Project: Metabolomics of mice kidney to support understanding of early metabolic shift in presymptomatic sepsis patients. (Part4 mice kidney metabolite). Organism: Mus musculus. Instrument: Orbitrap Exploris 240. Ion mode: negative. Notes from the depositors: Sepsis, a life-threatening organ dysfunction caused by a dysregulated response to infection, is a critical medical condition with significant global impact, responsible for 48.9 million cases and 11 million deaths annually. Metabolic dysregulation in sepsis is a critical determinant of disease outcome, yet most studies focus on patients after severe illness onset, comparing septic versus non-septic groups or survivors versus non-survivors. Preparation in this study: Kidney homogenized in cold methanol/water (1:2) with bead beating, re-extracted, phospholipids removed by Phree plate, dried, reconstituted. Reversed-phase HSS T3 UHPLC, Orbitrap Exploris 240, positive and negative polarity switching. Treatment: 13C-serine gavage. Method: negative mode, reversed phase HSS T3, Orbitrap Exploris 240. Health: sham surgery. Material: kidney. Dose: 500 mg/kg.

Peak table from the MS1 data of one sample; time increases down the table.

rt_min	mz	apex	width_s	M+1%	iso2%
2.40	305.932	5.9e4	5	-	-
2.40	115.004	5.6e4	5	-	-
2.40	130.936	5.3e4	4	-	-
2.40	243.968	4.6e4	3	-	-
2.40	121.904	4.4e4	3	-	-
2.40	98.939	4.0e4	3	-	-
2.40	287.871	3.9e4	4	-	-
2.40	277.937	3.7e4	5	-	-
2.40	275.845	3.7e4	5	-	-
2.42	285.874	6.1e4	5	-	-
2.43	102.934	8.1e4	12	-	-
2.48	134.865	3.0e5	7	-	-
2.48	136.863	1.2e5	7	-	-
2.48	187.861	4.7e4	6	-	-
2.49	155.874	2.5e5	7	-	-
2.49	157.872	1.7e5	7	-	-
2.49	231.871	7.2e4	35	-	-
2.49	258.182	5.5e4	5	-	-
2.49	265.851	5.0e4	38	-	-
2.49	159.869	4.1e4	7	-	-
2.49	275.880	3.9e4	111	-	-
2.49	183.848	3.8e4	5	-	-
2.50	229.874	2.1e5	110	-	-
2.50	221.842	1.4e5	71	-	-
2.50	255.822	9.4e4	26	-	-
2.50	208.918	5.5e4	5	-	-
2.50	267.848	4.9e4	9	-	-
2.50	223.839	4.2e4	5	-	-
2.51	163.847	3.2e5	15	-	-
2.51	209.834	2.7e5	15	-	-
2.51	219.845	2.3e5	52	-	-
2.51	195.811	1.7e5	6	-	-
2.51	165.844	1.0e5	8	-	-
2.51	228.846	9.5e4	30	-	-
2.51	199.805	9.4e4	6	-	-
2.51	134.988	8.4e4	121	-	-
2.51	256.955	5.6e4	9	-	-
2.51	177.845	4.6e4	14	-	-
2.51	203.844	4.5e4	24	-	-
2.51	179.842	4.4e4	30	-	-
